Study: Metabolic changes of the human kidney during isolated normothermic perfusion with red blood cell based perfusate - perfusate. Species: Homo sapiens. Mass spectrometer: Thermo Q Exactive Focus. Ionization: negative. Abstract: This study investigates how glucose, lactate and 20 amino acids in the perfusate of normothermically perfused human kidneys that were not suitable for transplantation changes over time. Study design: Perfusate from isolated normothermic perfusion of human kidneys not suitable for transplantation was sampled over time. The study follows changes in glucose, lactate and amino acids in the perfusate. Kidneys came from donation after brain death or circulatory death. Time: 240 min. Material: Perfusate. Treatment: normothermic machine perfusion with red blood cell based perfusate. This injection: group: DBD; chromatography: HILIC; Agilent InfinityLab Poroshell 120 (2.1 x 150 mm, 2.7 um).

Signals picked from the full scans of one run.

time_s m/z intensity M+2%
213 208.934 4.8e5 -
213 163.840 2.9e5 -
215 165.837 2.9e5 -
215 166.835 2.8e5 -
216 162.842 6.6e5 -
217 148.028 4.3e6 34
217 164.839 7.1e5 -
217 220.971 6.3e5 -
219 174.964 4.9e5 40
220 159.939 7.7e5 -
220 238.912 6.1e5 -
220 161.935 3.1e5 -
221 160.935 2.8e6 -
221 165.019 9.4e5 -
221 160.043 3.9e5 4
227 147.092 9.3e5 -
234 132.900 1.5e6 -
234 137.891 6.4e5 -
238 112.051 8.3e6 -
239 175.047 3.9e5 -
243 134.894 2.5e7 -
243 136.891 7.1e6 -
243 135.894 2.5e6 -
248 119.947 4.8e5 -
253 146.966 2.8e6 -
253 178.051 3.2e5 -
271 146.028 4.6e5 -
277 109.040 3.6e5 -
312 245.894 2.7e5 -
328 147.092 1.1e6 -
328 158.072 7.8e5 -
334 161.913 4.0e5 -
340 186.045 1.8e6 -
340 187.042 7.8e6 -
341 146.983 2.9e5 -
343 171.027 5.7e5 -
346 89.024 3.8e7 -
348 90.027 1.3e6 -
348 188.045 5.0e5 -
349 201.038 5.4e5 -
371 214.135 3.1e5 -
387 133.077 4.3e5 -
416 243.899 7.7e5 -
433 216.853 6.2e5 -
457 225.061 3.5e5 -
459 186.103 1.6e6 -
465 215.032 5.8e6 -
465 217.030 1.9e6 -
466 278.981 1.7e6 -
468 143.035 3.8e5 -
468 216.036 3.6e5 -
469 222.076 5.9e5 -
469 113.024 3.7e5 -
472 180.059 3.5e5 -
472 240.080 3.0e5 -
473 179.056 5.5e6 -
473 242.051 2.7e6 -
473 161.045 6.4e5 -
473 367.105 3.9e5 -
473 249.095 3.0e5 -
474 239.077 3.4e6 -
474 158.939 9.1e5 -
474 246.121 4.3e5 -
477 84.009 3.0e5 -
477 335.049 3.9e5 -
478 167.021 5.1e6 -
479 230.016 2.9e5 -
482 101.024 4.2e5 -
484 121.031 5.9e5 -
485 186.100 3.4e5 -
490 368.124 2.8e5 -
490 369.120 1.0e6 -
494 244.067 4.2e6 -
495 181.071 1.8e7 -
495 217.048 6.5e6 31
495 285.045 6.0e5 -
495 146.046 8.9e5 -
497 370.139 5.0e5 -
497 245.070 2.7e5 -
498 128.035 7.3e5 -
498 371.136 2.1e6 -
498 241.092 2.0e6 -
498 280.996 3.1e5 -
502 164.071 2.3e6 -
503 171.066 6.6e5 -
504 185.056 9.0e5 -
508 103.003 3.3e5 -
516 136.863 3.3e5 -
517 130.087 2.7e6 1
525 123.021 4.3e5 -
527 134.865 1.4e6 -
527 132.868 1.4e6 -
531 203.082 2.6e6 -
532 146.046 3.0e5 -
538 176.092 7.5e5 -
543 148.043 2.0e6 4
567 146.966 2.0e6 -
567 180.066 4.9e6 -
569 116.072 1.3e6 -
570 208.985 3.4e5 -
